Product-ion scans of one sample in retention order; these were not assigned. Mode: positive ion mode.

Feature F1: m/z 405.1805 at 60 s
199.065:414
205.036:66
217.075:1000
218.079:64
227.058:97
235.086:310
236.093:48
245.070:843
246.073:91
263.081:455
329.126:53

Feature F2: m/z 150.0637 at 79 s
77.040:297
95.049:243
105.034:1000
106.040:54

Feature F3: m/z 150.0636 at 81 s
77.039:261
95.050:335
105.035:1000
106.039:63

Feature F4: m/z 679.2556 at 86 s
337.106:567
338.109:102
365.138:1000
366.140:231

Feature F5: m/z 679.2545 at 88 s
337.105:442
338.110:70
365.137:1000
366.141:210
367.146:50

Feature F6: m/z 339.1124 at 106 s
105.034:275
163.077:221
337.106:1000
339.113:44

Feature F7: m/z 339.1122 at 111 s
105.033:190
163.078:105
337.107:1000
339.116:48

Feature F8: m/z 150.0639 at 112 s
77.040:244
95.051:348
105.035:1000
106.038:92

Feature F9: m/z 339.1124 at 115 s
105.035:291
163.076:152
235.054:48
337.106:1000

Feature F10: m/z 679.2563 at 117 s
337.107:553
338.109:80
365.139:1000
366.142:258

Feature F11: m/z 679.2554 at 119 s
337.107:630
338.109:126
365.138:1000
366.141:250

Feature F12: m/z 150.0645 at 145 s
77.040:326
79.055:49
95.052:246
105.037:1000
106.038:113

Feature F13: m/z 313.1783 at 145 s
102.092:184
105.035:389
123.118:70
149.061:1000
150.064:69
251.142:47

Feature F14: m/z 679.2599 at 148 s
337.108:477
338.114:130
365.140:1000
366.145:217

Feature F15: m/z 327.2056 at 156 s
89.061:1000
116.072:75
133.088:589
149.062:42
177.115:111
183.116:125
221.132:91
223.148:44
237.124:72
239.143:199
309.186:67
325.167:48

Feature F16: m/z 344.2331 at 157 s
89.061:1000
105.036:316
133.088:833
134.090:44
163.076:260
177.115:187
239.150:50
327.206:120

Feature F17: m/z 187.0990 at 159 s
67.055:68
79.057:335
81.072:370
91.057:76
93.073:68
95.055:48
95.087:1000
96.091:143
105.046:83
105.071:396
109.065:46
123.082:721
124.087:110
180.048:72

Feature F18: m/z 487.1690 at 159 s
209.082:440
210.083:55
301.077:1000
302.080:146
303.077:45

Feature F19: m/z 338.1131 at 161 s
105.037:311
164.073:761
338.111:1000

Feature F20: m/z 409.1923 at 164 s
149.097:25
341.130:18
391.202:352
392.203:53
407.193:83
409.192:1000

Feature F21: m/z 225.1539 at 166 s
95.062:121
96.070:212
109.076:91
135.092:41
179.156:431
207.152:1000
208.154:128

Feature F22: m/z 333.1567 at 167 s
105.035:259
149.062:1000
150.065:88
333.156:202

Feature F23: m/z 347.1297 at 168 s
138.057:417
198.095:368
208.063:487
226.089:773
240.105:354
241.101:1000
256.102:515
268.102:343
283.110:356
284.097:363
287.107:716
301.124:538
319.134:370
347.130:641

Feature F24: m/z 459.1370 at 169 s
182.052:949
183.055:73
208.031:1000
209.036:91
327.091:434
328.095:74

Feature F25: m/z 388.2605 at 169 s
89.062:823
133.088:1000
134.092:53
177.114:327
371.233:155

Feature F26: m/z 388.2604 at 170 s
87.046:40
89.062:1000
90.064:45
107.072:41
133.088:844
134.091:61
177.115:262
371.233:85

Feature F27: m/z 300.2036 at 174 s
84.082:134
99.046:314
115.040:227
123.118:313
126.057:130
143.096:701
145.052:471
159.070:499
162.079:183
202.112:1000
216.126:759
227.140:129
245.153:371
298.187:174

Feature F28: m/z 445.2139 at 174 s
131.089:92
147.082:117
159.083:133
159.118:105
175.078:146
187.115:154
193.089:332
199.115:169
211.114:122
217.126:118
229.126:129
247.136:238
265.148:1000
266.151:155

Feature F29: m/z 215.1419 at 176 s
67.055:71
91.056:95
93.072:75
95.088:62
105.036:93
107.086:68
109.104:286
115.059:43
119.087:95
136.115:72
137.098:118
154.125:1000
155.128:72
172.136:121

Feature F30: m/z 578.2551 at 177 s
126.021:115
161.133:94
199.148:90
208.066:168
265.143:163
267.122:138
319.247:99
337.110:1000
337.258:221
338.114:208
365.143:239
366.143:115
462.273:312
463.277:151

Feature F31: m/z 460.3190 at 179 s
89.061:473
133.088:1000
149.062:94
177.114:419
221.140:126
229.079:107
247.086:152
249.065:214
287.085:144
305.096:426
415.260:498
440.184:354
458.191:448
460.325:182

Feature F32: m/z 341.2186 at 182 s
89.061:110
105.035:823
163.078:1000
177.141:90
181.050:77
207.152:88
235.147:457
237.163:149
249.163:94
251.142:80
253.158:555
277.160:125
323.201:318
339.185:85

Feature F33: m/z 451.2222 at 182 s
109.102:32
119.087:21
133.105:26
149.099:46
243.119:22
303.141:26
353.249:24
393.217:170
394.215:37
435.226:28
448.298:42
449.216:42
449.301:25
451.222:1000

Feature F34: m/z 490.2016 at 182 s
133.103:162
145.104:248
157.105:236
159.120:233
199.152:278
211.151:244
253.199:1000
254.203:203
271.208:435
353.253:923
354.259:377
371.264:364
372.266:169
390.216:190

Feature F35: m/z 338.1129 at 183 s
70.066:128
84.046:123
86.098:169
105.035:56
116.072:1000
117.077:54
129.068:166
169.135:45
197.131:491
198.134:64
235.146:77
338.113:65

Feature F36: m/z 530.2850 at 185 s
126.023:231
243.141:270
245.157:258
305.230:282
323.241:630
333.226:309
351.237:1000
352.241:289
369.248:762
370.249:207
387.258:242
476.253:226
494.264:500
512.273:315

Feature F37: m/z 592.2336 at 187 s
126.024:1000
227.146:157
317.231:160
323.241:169
333.227:460
335.242:583
351.237:471
353.252:374
448.258:225
460.258:314
464.253:158
476.253:202
478.267:295
496.281:208

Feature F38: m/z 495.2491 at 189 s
103.042:10
197.136:13
211.080:19
235.080:14
237.094:18
253.090:16
253.125:11
277.125:40
295.136:29
437.242:165
438.256:26
493.241:11
493.308:12
495.249:1000

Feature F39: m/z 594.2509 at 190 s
126.024:932
281.140:1000
333.229:433
335.242:695
337.110:361
351.238:482
353.253:332
365.143:168
448.260:196
460.259:333
462.274:178
464.251:178
476.257:311
478.270:207

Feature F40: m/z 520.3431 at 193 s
87.046:73
89.062:746
133.088:1000
134.092:92
177.115:350
221.142:68
503.315:163
504.316:43

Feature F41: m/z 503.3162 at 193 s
87.046:78
89.062:1000
90.066:68
133.089:899
134.092:50
177.115:230

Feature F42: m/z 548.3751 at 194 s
89.062:298
126.024:554
133.089:418
199.150:255
251.184:323
253.203:252
269.196:238
321.224:470
333.228:333
337.110:1000
351.239:281
446.245:266
476.256:655
494.268:303

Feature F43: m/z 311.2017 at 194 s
95.089:38
105.035:318
149.062:691
151.126:64
165.142:152
179.121:138
180.125:38
193.138:516
194.140:89
211.148:130
265.198:58
293.191:837
294.195:145
311.202:1000

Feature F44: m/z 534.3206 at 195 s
93.072:435
103.042:1000
119.087:447
122.030:530
126.024:499
131.090:580
133.089:764
135.084:442
143.089:397
145.104:641
161.134:389
279.214:608
297.225:916
351.168:450

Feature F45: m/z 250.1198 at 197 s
128.065:388
129.072:822
131.087:404
141.073:458
142.080:255
144.059:423
155.063:261
157.068:490
159.084:1000
170.075:457
187.079:495
189.094:261
203.074:542
204.082:625

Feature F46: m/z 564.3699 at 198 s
87.047:66
89.062:612
131.073:49
133.088:1000
134.093:81
177.115:451
221.142:73
547.344:197
548.347:56
564.370:52

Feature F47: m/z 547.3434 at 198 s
89.062:908
126.024:143
133.088:1000
177.116:335
208.067:96
209.136:103
227.148:136
319.248:157
333.228:221
337.110:94
337.259:317
412.293:334
413.296:99
458.246:135

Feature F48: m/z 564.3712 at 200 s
87.046:95
89.062:651
103.042:87
133.089:1000
134.093:88
177.115:465
249.116:170
267.164:82
323.152:65
337.110:104
468.285:214
470.301:119
486.295:68
547.346:177

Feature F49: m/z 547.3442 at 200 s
126.025:728
133.090:432
145.103:455
307.249:539
319.249:473
333.229:1000
335.244:429
337.111:449
337.260:907
353.256:738
405.217:411
412.290:890
458.246:534
476.257:419

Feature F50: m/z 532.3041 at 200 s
109.103:260
119.088:171
126.025:300
133.104:184
135.120:431
157.104:144
175.151:331
193.163:548
211.173:1000
267.162:177
335.244:341
351.239:213
460.263:336
478.272:147

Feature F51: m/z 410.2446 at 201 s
133.104:168
145.104:147
147.119:214
157.103:263
159.120:441
171.120:142
197.135:180
199.152:187
211.154:175
213.168:155
229.164:196
253.200:1000
254.206:168
271.210:685

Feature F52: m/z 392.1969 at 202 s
107.088:108
133.068:550
134.071:73
145.068:88
157.068:621
158.071:65
159.084:896
160.087:111
197.099:141
199.115:82
211.116:75
253.164:1000
254.167:152
271.174:300

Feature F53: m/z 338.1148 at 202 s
105.037:534
124.077:340
133.104:305
153.057:385
321.171:290
336.185:340
338.115:1000

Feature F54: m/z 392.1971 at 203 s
107.089:103
133.067:530
145.068:75
157.068:533
158.071:105
159.084:1000
160.086:76
183.084:71
197.100:169
198.108:62
211.116:90
253.163:953
254.167:171
271.175:219

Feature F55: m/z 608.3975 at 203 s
87.047:60
89.062:543
133.089:1000
134.092:53
175.101:46
177.116:440
178.120:49
221.144:91
265.170:40
267.162:253
575.237:68
591.371:223
592.375:79
608.397:98

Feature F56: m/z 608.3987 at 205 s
89.062:571
131.073:83
133.089:1000
134.093:58
177.116:325
221.142:101
265.170:60
267.162:899
268.165:110
365.145:152
529.284:61
586.251:93
591.371:137
608.396:58

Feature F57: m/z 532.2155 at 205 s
122.029:193
157.104:317
159.120:245
251.185:164
253.199:241
267.162:1000
268.167:167
277.201:326
295.211:710
296.215:179
323.243:159
327.183:280
351.239:226
515.187:237

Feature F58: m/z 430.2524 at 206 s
99.047:51
102.093:48
115.041:114
123.119:165
159.069:315
216.127:1000
217.131:100
242.144:65
430.251:117

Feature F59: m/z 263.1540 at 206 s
79.056:151
81.072:185
83.088:364
93.072:77
97.104:796
107.088:343
123.082:84
125.098:1000
135.083:164
151.115:99
153.094:94
171.105:235
189.115:439
227.132:359

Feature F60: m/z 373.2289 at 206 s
107.088:165
109.103:111
121.104:150
133.104:982
134.108:114
135.083:305
135.119:117
137.098:1000
149.062:182
149.135:290
151.114:158
165.131:326
191.147:387
209.158:353

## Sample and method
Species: Homo sapiens
MS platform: maXis
Preparation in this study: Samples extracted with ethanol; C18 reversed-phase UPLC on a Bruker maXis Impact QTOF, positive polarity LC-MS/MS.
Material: feces
Clinical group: healthy late preterm infant
Method: C18 RP-UPLC maXis Impact positive mode
